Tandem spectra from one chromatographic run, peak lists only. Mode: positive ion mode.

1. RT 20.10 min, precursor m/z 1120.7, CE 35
654.0  621 | 766.4  315 | 828.2  591 | 878.3  770 | 889.9  321 | 936.8  612 | 990.3  999 | 1007.9  632 | 1077.7  398 | 1099.5  617

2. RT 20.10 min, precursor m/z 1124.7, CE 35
994.6  70 | 995.6  64 | 1037.6  30 | 1038.7  37 | 1065.7  865 | 1066.6  999 | 1095.8  36 | 1096.8  30 | 1105.7  186 | 1106.7  254

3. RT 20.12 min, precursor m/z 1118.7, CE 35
648.2  120 | 722.0  105 | 760.6  999 | 938.4  278 | 956.4  433 | 962.9  206 | 1004.3  210 | 1029.2  318 | 1065.0  186 | 1091.2  386

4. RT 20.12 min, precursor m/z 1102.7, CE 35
485.3  399 | 486.4  303 | 647.2  356 | 648.3  392 | 665.3  940 | 666.4  999 | 892.5  162 | 1043.8  157 | 1044.5  229 | 1084.6  649

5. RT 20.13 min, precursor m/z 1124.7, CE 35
994.6  60 | 995.6  68 | 1037.7  25 | 1038.7  40 | 1065.7  729 | 1066.7  999 | 1095.6  27 | 1096.7  41 | 1105.7  171 | 1106.7  267

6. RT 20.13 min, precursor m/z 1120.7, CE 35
778.1  371 | 784.3  296 | 818.9  538 | 878.0  394 | 879.0  274 | 964.5  414 | 990.0  999 | 1063.0  303 | 1093.2  457 | 1094.0  302

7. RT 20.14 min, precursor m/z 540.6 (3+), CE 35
378.2  947 | 409.1  561 | 419.1  935 | 459.4  608 | 462.4  603 | 481.7  474 | 687.1  754 | 693.3  463 | 736.4  999 | 1221.4  451

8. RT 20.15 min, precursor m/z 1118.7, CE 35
452.9  530 | 577.1  264 | 858.2  190 | 909.6  190 | 956.3  412 | 957.7  129 | 959.8  288 | 1030.1  277 | 1067.1  999 | 1080.2  483

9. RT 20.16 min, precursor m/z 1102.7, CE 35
485.3  204 | 486.3  155 | 647.3  377 | 648.3  210 | 665.3  999 | 666.3  557 | 1043.5  136 | 1044.5  175 | 1083.7  176 | 1084.7  342

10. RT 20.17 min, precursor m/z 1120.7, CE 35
429.2  486 | 878.1  743 | 914.4  358 | 948.9  432 | 990.0  999 | 1010.6  337 | 1077.5  280 | 1088.6  538 | 1093.5  689 | 1103.9  878

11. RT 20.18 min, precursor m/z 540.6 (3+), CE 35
176.9  248 | 337.0  227 | 341.1  658 | 378.1  449 | 393.3  503 | 411.2  298 | 419.3  578 | 509.6  284 | 522.3  364 | 736.5  999

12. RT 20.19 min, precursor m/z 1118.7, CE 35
720.5  558 | 937.8  982 | 956.3  761 | 988.1  701 | 1025.4  999 | 1070.1  777 | 1083.7  640

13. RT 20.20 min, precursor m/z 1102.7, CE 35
485.4  164 | 486.3  143 | 647.4  336 | 648.3  263 | 665.3  999 | 666.3  803 | 892.4  129 | 1044.4  263 | 1083.7  133 | 1084.6  494

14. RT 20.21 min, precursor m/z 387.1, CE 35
147.2  13 | 175.1  43 | 203.0  34 | 207.2  999 | 225.0  105 | 256.2  29 | 341.2  18 | 368.0  20 | 369.0  373 | 371.9  14

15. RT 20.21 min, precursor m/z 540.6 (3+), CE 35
201.0  672 | 227.1  342 | 378.1  383 | 419.2  980 | 459.2  456 | 497.9  562 | 522.2  999 | 523.3  330 | 532.3  615 | 858.4  454

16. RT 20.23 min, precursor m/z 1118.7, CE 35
637.4  182 | 759.0  193 | 778.0  999 | 946.3  209 | 963.3  685 | 983.9  196 | 1103.8  950

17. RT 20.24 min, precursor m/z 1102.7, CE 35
485.3  206 | 486.3  138 | 647.3  292 | 648.4  131 | 665.3  999 | 666.3  415 | 1043.4  134 | 1044.5  152 | 1083.7  221 | 1084.7  218

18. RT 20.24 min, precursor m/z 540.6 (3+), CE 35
278.1  820 | 430.0  461 | 459.3  449 | 490.5  393 | 496.8  451 | 522.5  570 | 631.2  412 | 736.6  999 | 858.4  935 | 1065.6  470

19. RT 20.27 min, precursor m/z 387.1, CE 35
157.3  72 | 203.2  181 | 207.1  999 | 256.2  197 | 341.2  103 | 350.9  133 | 353.9  78 | 368.4  165 | 369.0  514 | 371.9  74

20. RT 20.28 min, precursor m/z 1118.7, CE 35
447.7  191 | 612.1  137 | 794.9  269 | 944.1  262 | 965.2  505 | 1020.3  999 | 1046.4  123 | 1091.7  292

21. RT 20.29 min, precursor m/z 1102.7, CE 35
485.3  239 | 486.3  199 | 647.3  224 | 648.3  223 | 665.2  999 | 666.3  835 | 1043.7  152 | 1044.5  173 | 1083.6  158 | 1084.6  433

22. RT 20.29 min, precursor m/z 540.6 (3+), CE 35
190.0  396 | 305.1  783 | 345.3  390 | 419.4  521 | 449.0  448 | 458.4  999 | 465.5  522 | 499.3  599 | 529.5  536 | 736.4  607

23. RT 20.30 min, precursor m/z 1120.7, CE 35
745.9  130 | 844.6  112 | 878.1  202 | 899.2  108 | 914.5  164 | 964.2  185 | 990.0  999 | 1007.6  186 | 1010.6  136 | 1030.5  327

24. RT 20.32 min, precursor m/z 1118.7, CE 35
343.9  999 | 465.2  578 | 850.0  999 | 1084.7  374 | 1102.6  291

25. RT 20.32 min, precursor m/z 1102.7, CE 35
485.3  220 | 486.2  146 | 647.3  302 | 648.3  150 | 665.3  999 | 666.3  344 | 892.3  126 | 1044.5  137 | 1083.6  229 | 1084.6  280

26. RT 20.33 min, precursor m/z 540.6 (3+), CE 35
377.8  173 | 456.1  104 | 491.1  327 | 498.3  102 | 509.7  176 | 519.9  241 | 626.4  133 | 736.3  999 | 736.9  425 | 859.8  120

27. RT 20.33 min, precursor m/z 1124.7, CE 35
994.6  72 | 995.6  73 | 1037.7  36 | 1038.8  42 | 1065.6  942 | 1066.6  999 | 1095.6  29 | 1096.7  41 | 1105.6  211 | 1106.6  243

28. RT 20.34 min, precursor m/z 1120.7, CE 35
546.2  330 | 676.9  236 | 789.6  256 | 836.7  169 | 857.8  429 | 878.2  326 | 890.0  200 | 930.5  204 | 990.0  999 | 1093.8  962

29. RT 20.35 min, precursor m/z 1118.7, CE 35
588.5  999 | 609.1  153 | 933.0  335 | 1047.9  327 | 1056.8  776 | 1091.9  528 | 1100.3  350

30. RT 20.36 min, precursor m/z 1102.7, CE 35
485.4  252 | 486.3  192 | 647.3  329 | 648.3  251 | 665.2  999 | 666.3  615 | 892.5  124 | 1044.6  173 | 1083.7  248 | 1084.6  374

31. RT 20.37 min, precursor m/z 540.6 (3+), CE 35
376.9  345 | 407.2  768 | 419.0  378 | 429.8  931 | 432.4  313 | 493.6  943 | 522.6  999 | 723.1  439 | 736.1  706 | 780.5  402

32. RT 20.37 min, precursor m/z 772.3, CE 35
225.2  409 | 300.1  160 | 493.4  567 | 557.3  529 | 559.4  999 | 605.2  216 | 643.0  408 | 717.1  653 | 742.4  335 | 754.5  155

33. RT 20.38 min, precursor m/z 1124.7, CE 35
994.6  65 | 995.6  58 | 1037.7  36 | 1038.7  36 | 1065.7  999 | 1066.6  903 | 1095.7  38 | 1096.7  41 | 1105.6  213 | 1106.6  239

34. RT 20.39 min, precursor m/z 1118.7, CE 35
366.2  764 | 639.4  840 | 758.5  766 | 809.3  999 | 985.4  657

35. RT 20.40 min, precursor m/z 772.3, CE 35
369.5  260 | 448.3  197 | 452.1  295 | 496.2  416 | 562.0  414 | 583.6  153 | 595.5  692 | 707.2  381 | 727.5  501 | 754.1  999

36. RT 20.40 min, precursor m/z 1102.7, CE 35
485.3  298 | 486.3  281 | 647.3  325 | 648.4  223 | 665.2  904 | 666.4  999 | 892.4  162 | 1044.5  201 | 1083.7  130 | 1084.7  553

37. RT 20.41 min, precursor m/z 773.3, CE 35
231.3  454 | 248.2  551 | 287.3  485 | 374.5  890 | 427.8  508 | 519.5  768 | 531.1  605 | 559.5  999 | 751.1  546 | 755.5  441

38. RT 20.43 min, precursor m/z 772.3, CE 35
296.3  285 | 423.1  362 | 652.6  310 | 679.3  464 | 691.1  460 | 696.5  290 | 700.4  452 | 744.2  387 | 745.8  999 | 753.6  354

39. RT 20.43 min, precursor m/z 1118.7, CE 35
486.5  576 | 629.9  793 | 755.8  762 | 1076.1  354 | 1100.5  999

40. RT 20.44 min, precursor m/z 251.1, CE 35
86.2  182 | 130.1  999 | 133.1  34 | 175.3  27 | 195.0  37 | 205.2  34 | 210.0  48 | 223.1  34 | 233.1  130 | 234.9  135

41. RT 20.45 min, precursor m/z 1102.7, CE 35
485.3  214 | 486.3  255 | 607.3  138 | 647.4  295 | 648.3  313 | 665.2  999 | 666.4  948 | 1044.5  264 | 1083.8  215 | 1084.6  366

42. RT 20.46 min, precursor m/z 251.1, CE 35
86.2  15 | 130.1  999 | 210.0  15 | 233.1  17 | 234.9  15

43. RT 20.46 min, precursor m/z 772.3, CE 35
369.0  292 | 526.3  359 | 559.3  999 | 565.3  314 | 610.5  438 | 703.5  425 | 707.0  433 | 731.7  269 | 742.4  343 | 754.3  766

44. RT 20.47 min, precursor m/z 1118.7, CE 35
362.3  236 | 380.2  999 | 566.3  61 | 642.0  352 | 644.3  291 | 682.6  600 | 810.5  191

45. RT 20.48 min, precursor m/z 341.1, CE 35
162.1  119 | 212.1  83 | 271.0  63 | 295.2  57 | 300.1  68 | 309.3  106 | 322.2  117 | 323.5  999 | 324.4  72 | 325.3  119

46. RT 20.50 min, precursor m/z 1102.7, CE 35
485.3  318 | 486.2  266 | 607.3  155 | 647.3  341 | 648.4  317 | 665.2  999 | 666.3  923 | 892.5  146 | 1044.6  257 | 1084.6  575

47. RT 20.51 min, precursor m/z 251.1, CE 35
86.2  57 | 117.2  17 | 130.1  999 | 164.2  15 | 173.2  14 | 175.0  21 | 207.0  14 | 210.1  19 | 233.1  75 | 234.6  38

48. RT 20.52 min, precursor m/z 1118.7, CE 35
906.7  183 | 1024.5  155 | 1054.8  248 | 1062.8  999 | 1099.7  444

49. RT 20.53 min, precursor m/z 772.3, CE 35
456.9  317 | 531.3  403 | 560.3  484 | 642.1  403 | 655.1  434 | 673.8  337 | 690.7  532 | 754.5  619 | 758.5  999 | 759.1  458

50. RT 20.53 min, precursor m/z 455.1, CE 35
179.0  98 | 206.1  52 | 221.1  30 | 223.0  42 | 250.9  66 | 292.2  79 | 308.3  46 | 309.2  294 | 326.0  999 | 380.1  123

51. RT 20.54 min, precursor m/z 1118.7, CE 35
595.1  572 | 639.7  188 | 898.0  843 | 975.9  135 | 1005.1  999 | 1051.8  170

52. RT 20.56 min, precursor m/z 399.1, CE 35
130.2  221 | 144.3  121 | 147.2  47 | 177.1  98 | 205.0  83 | 237.1  999 | 284.1  67 | 331.1  38 | 381.0  166 | 382.5  62

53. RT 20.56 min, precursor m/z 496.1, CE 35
256.4  333 | 295.6  621 | 341.3  415 | 375.0  425 | 406.0  307 | 436.2  230 | 467.8  554 | 478.1  549 | 479.0  999 | 487.8  363

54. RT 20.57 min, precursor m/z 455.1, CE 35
179.1  109 | 206.0  51 | 221.1  42 | 250.9  59 | 292.2  70 | 308.3  43 | 309.2  295 | 326.0  999 | 380.1  128 | 437.2  36

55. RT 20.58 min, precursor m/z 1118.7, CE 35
622.5  165 | 666.7  249 | 1050.2  548 | 1056.7  999

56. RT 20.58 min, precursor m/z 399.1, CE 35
130.2  305 | 144.2  124 | 177.2  84 | 205.1  94 | 206.1  54 | 237.1  999 | 284.2  60 | 363.4  51 | 367.4  93 | 382.3  52

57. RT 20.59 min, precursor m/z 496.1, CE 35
207.1  162 | 295.2  140 | 375.2  265 | 405.5  167 | 414.8  157 | 429.3  219 | 474.3  495 | 478.8  999 | 481.1  135 | 486.7  210

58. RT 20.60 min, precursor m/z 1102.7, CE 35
485.2  240 | 486.2  201 | 647.3  274 | 648.3  184 | 665.3  999 | 666.4  580 | 1043.5  123 | 1044.6  141 | 1083.6  210 | 1084.7  257

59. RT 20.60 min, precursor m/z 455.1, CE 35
179.2  73 | 206.1  58 | 221.1  42 | 223.1  27 | 250.9  69 | 292.2  83 | 308.2  61 | 309.1  284 | 326.0  999 | 380.1  176

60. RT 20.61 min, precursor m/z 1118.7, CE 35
649.6  179 | 665.6  354 | 682.3  311 | 775.0  296 | 804.0  309 | 962.3  163 | 1060.6  164 | 1086.5  999 | 1088.9  290 | 1100.7  155

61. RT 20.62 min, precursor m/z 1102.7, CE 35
485.2  182 | 486.3  150 | 647.3  385 | 648.4  218 | 665.3  999 | 666.3  750 | 892.4  189 | 1044.5  201 | 1083.5  152 | 1084.6  417

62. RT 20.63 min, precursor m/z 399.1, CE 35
144.3  125 | 177.2  176 | 237.1  999 | 256.2  92 | 316.7  156 | 325.3  111 | 327.1  88 | 353.1  111 | 370.2  91 | 380.9  264

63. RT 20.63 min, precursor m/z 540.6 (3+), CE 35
378.2  87 | 474.9  119 | 481.7  96 | 482.6  99 | 491.2  236 | 497.8  130 | 509.5  76 | 523.3  152 | 532.7  132 | 736.5  999

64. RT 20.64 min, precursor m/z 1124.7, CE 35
994.5  61 | 995.6  76 | 1037.7  23 | 1038.7  41 | 1065.7  702 | 1066.6  999 | 1095.6  20 | 1096.7  36 | 1105.7  153 | 1106.7  260

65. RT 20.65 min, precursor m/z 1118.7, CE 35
556.6  999 | 649.5  569 | 1069.4  219 | 1091.9  506

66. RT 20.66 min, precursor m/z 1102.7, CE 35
485.2  192 | 486.3  137 | 647.3  325 | 648.2  285 | 665.2  999 | 666.3  718 | 892.4  126 | 1044.6  193 | 1083.5  148 | 1084.6  400

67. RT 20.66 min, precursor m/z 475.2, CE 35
195.0  690 | 233.3  276 | 313.1  941 | 393.6  447 | 394.3  390 | 411.1  241 | 431.2  265 | 439.5  260 | 457.3  999 | 459.7  239

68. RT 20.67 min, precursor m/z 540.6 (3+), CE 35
236.6  68 | 340.3  69 | 396.3  88 | 409.3  58 | 491.7  116 | 509.2  105 | 526.0  107 | 680.0  55 | 703.3  225 | 736.6  999

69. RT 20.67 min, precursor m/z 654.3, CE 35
263.2  130 | 281.4  129 | 312.1  143 | 456.9  999 | 474.5  289 | 507.3  123 | 606.3  145 | 608.4  714 | 622.3  155 | 636.0  293

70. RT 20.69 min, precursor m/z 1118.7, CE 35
512.4  307 | 691.3  944 | 867.4  486 | 893.3  331 | 894.2  823 | 989.7  394 | 995.5  239 | 1023.4  575 | 1038.9  314 | 1048.1  999

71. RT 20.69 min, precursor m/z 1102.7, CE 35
485.3  230 | 486.3  127 | 647.3  223 | 648.4  124 | 665.2  999 | 666.4  372 | 1043.4  161 | 1044.5  134 | 1083.6  202 | 1084.7  225

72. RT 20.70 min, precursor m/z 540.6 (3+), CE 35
219.2  999 | 289.0  506 | 422.2  507 | 440.3  571 | 448.7  716 | 459.5  980 | 467.5  532 | 482.4  724 | 522.4  581 | 736.5  729

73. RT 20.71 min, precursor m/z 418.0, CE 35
210.1  16 | 289.0  128 | 339.1  999 | 343.0  11

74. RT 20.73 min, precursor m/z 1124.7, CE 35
863.4  18 | 994.6  49 | 995.7  58 | 1037.7  20 | 1038.8  40 | 1065.6  584 | 1066.6  999 | 1096.8  34 | 1105.6  149 | 1106.6  266

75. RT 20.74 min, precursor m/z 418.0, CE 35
210.0  15 | 289.0  130 | 339.1  999 | 343.0  12

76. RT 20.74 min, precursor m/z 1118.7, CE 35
373.5  122 | 719.1  106 | 776.4  283 | 827.4  112 | 893.2  358 | 894.2  321 | 1051.5  427 | 1056.1  243 | 1100.2  999 | 1101.3  125

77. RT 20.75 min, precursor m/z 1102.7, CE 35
485.3  225 | 486.2  202 | 647.3  225 | 648.3  220 | 665.3  999 | 666.3  580 | 892.3  124 | 1044.5  135 | 1083.7  155 | 1084.6  290

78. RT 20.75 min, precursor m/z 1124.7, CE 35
864.6  19 | 994.6  45 | 995.6  55 | 1037.7  22 | 1038.7  38 | 1065.6  654 | 1066.6  999 | 1096.8  30 | 1105.7  149 | 1106.7  242

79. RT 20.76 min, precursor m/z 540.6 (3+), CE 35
179.3  123 | 210.0  224 | 219.3  999 | 339.1  129 | 375.4  132 | 378.2  317 | 434.3  167 | 511.0  692 | 524.5  265 | 736.4  931

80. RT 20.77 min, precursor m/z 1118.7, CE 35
711.6  151 | 776.4  182 | 892.6  318 | 893.9  999 | 894.5  405 | 955.6  181 | 956.3  347 | 976.6  319 | 1055.8  269 | 1100.3  165

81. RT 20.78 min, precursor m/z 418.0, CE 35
210.1  13 | 289.0  138 | 339.1  999

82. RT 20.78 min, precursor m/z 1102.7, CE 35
485.3  289 | 486.3  190 | 647.3  282 | 648.4  169 | 665.2  999 | 666.3  600 | 1043.4  165 | 1044.4  170 | 1083.6  202 | 1084.5  336

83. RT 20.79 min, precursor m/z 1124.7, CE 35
994.6  56 | 995.6  75 | 1037.5  21 | 1038.6  27 | 1065.7  837 | 1066.6  999 | 1095.5  29 | 1096.8  45 | 1105.7  183 | 1106.7  230

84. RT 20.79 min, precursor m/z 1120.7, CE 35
470.2  768 | 545.3  410 | 819.7  797 | 878.2  535 | 879.6  643 | 889.8  557 | 922.5  455 | 990.0  999 | 1093.7  753 | 1098.1  433

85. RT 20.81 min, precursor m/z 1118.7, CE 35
794.3  120 | 812.9  999 | 827.5  358 | 870.7  404 | 877.3  313 | 883.1  114 | 949.6  400 | 1078.3  206 | 1100.6  452 | 1118.7  114

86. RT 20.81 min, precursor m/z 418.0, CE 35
210.1  10 | 289.0  126 | 339.1  999

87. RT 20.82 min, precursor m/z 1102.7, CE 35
485.3  215 | 486.3  155 | 647.2  295 | 648.4  135 | 665.2  999 | 666.4  382 | 892.4  98 | 1043.4  107 | 1083.6  183 | 1084.5  223

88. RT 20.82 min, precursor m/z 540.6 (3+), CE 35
458.4  251 | 464.3  231 | 472.0  620 | 504.2  999 | 505.7  419 | 522.3  979 | 523.4  711 | 532.0  648 | 681.6  254 | 736.4  472

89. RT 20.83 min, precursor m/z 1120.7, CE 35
710.4  697 | 766.2  340 | 890.2  359 | 963.5  533 | 990.0  300 | 996.4  431 | 1007.8  665 | 1022.3  398 | 1093.6  999 | 1104.0  369

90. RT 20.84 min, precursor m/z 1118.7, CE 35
609.1  173 | 663.6  335 | 666.3  100 | 758.2  393 | 763.8  551 | 816.9  492 | 934.4  140 | 1100.9  999

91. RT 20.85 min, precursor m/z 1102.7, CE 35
485.3  228 | 486.3  200 | 647.3  364 | 648.3  333 | 665.3  999 | 666.4  742 | 892.4  188 | 1044.5  243 | 1083.7  220 | 1084.6  418

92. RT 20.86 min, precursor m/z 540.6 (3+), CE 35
404.8  171 | 482.5  110 | 491.6  97 | 510.0  191 | 520.1  180 | 522.4  133 | 525.1  144 | 657.9  210 | 736.6  999 | 1222.9  101

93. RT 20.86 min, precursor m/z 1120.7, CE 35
600.5  188 | 634.4  185 | 778.1  284 | 877.7  294 | 879.5  376 | 964.6  181 | 990.0  999 | 1007.7  251 | 1016.0  181 | 1102.2  237

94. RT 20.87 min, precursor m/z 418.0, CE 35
210.1  22 | 288.9  154 | 339.0  999 | 343.0  12

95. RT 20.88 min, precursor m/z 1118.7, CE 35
501.3  177 | 859.5  387 | 879.3  312 | 893.2  71 | 956.1  999 | 997.3  120

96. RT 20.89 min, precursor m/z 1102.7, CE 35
485.3  185 | 486.3  208 | 647.3  262 | 648.3  262 | 665.3  999 | 666.3  668 | 892.4  123 | 1044.3  220 | 1083.6  116 | 1084.7  397

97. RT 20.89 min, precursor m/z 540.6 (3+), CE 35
327.2  48 | 404.9  53 | 491.3  136 | 509.5  194 | 523.3  160 | 584.8  50 | 682.4  58 | 736.7  999 | 737.4  51 | 942.4  59

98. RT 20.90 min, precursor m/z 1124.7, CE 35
994.6  73 | 995.6  69 | 1037.6  28 | 1038.6  42 | 1065.7  828 | 1066.7  999 | 1095.7  25 | 1096.6  31 | 1105.7  194 | 1106.7  228

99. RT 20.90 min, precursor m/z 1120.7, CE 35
563.0  117 | 850.5  93 | 877.8  224 | 890.1  158 | 912.3  102 | 966.7  125 | 990.0  999 | 1010.6  240 | 1062.4  144 | 1093.9  383

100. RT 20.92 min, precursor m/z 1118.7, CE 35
362.8  87 | 596.5  42 | 830.2  49 | 857.0  120 | 930.2  104 | 956.3  66 | 962.4  68 | 1099.9  999 | 1101.5  48

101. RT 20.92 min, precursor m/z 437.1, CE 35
179.1  18 | 308.0  999

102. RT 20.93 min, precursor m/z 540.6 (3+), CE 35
340.9  282 | 343.3  343 | 388.3  259 | 397.1  380 | 424.3  335 | 522.2  247 | 523.1  557 | 736.3  999 | 746.0  482 | 916.9  222

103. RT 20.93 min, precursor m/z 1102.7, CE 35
485.3  209 | 486.2  148 | 647.2  317 | 648.3  123 | 665.3  999 | 666.3  425 | 1043.4  133 | 1044.5  109 | 1083.7  210 | 1084.7  256

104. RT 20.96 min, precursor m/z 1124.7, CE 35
994.6  80 | 995.7  75 | 1037.6  26 | 1038.6  44 | 1065.6  741 | 1066.6  999 | 1095.6  33 | 1096.7  30 | 1105.8  194 | 1106.7  199

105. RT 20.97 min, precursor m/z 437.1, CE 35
130.1  11 | 179.0  21 | 308.1  999

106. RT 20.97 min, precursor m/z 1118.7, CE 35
440.1  180 | 830.1  159 | 904.2  241 | 915.6  268 | 1068.4  999 | 1088.4  808

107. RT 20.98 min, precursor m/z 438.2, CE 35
130.1  13 | 179.1  19 | 291.2  11 | 308.1  791 | 309.1  999

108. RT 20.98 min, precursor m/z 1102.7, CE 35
485.3  210 | 486.2  206 | 647.3  294 | 648.3  241 | 665.2  999 | 666.3  717 | 892.4  112 | 1044.5  179 | 1083.6  154 | 1084.6  334

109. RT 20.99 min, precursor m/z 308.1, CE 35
130.2  99 | 162.1  72 | 179.1  271 | 202.1  24 | 233.1  66 | 244.1  227 | 262.1  999 | 266.0  53 | 280.1  100 | 290.1  64

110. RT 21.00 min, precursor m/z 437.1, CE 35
130.2  12 | 179.2  16 | 308.1  999

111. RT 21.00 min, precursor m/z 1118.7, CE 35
827.5  153 | 862.4  78 | 921.4  350 | 983.1  127 | 1004.0  202 | 1056.9  134 | 1060.4  123 | 1092.7  999

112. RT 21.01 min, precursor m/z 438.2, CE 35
130.2  14 | 131.2  11 | 179.1  24 | 180.1  12 | 308.1  823 | 309.1  999

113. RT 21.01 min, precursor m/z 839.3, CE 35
291.2  119 | 309.1  245 | 351.1  90 | 368.5  57 | 369.1  999 | 453.1  38 | 471.0  839 | 676.8  55 | 709.1  32 | 757.2  37

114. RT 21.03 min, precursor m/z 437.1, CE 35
130.2  10 | 179.0  18 | 308.1  999

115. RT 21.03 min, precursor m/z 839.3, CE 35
291.2  67 | 309.1  278 | 351.1  97 | 368.6  73 | 369.2  999 | 470.6  65 | 471.2  921 | 625.3  44 | 677.0  56 | 820.6  31

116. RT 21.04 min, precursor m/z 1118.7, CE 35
548.2  651 | 792.3  719 | 865.5  204 | 883.6  999 | 893.4  272 | 894.2  310 | 957.0  517 | 1054.3  519 | 1058.6  207 | 1100.1  225

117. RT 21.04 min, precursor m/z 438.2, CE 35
130.1  12 | 131.1  10 | 179.0  20 | 180.1  15 | 308.2  811 | 309.1  999

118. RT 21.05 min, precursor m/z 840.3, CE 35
291.0  96 | 309.1  245 | 351.1  77 | 369.1  999 | 370.0  73 | 471.0  761 | 472.1  104 | 677.1  52 | 773.0  37 | 822.4  41

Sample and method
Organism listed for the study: Brassica oleracea var. capitata
Acquired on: LTQ-FT (Thermo Fisher Scientific)
Sample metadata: treatment: 0t compost; organism: Brassica oleracea var. capitata; tissue: leaf; cultivar: YR Seisyun
Study: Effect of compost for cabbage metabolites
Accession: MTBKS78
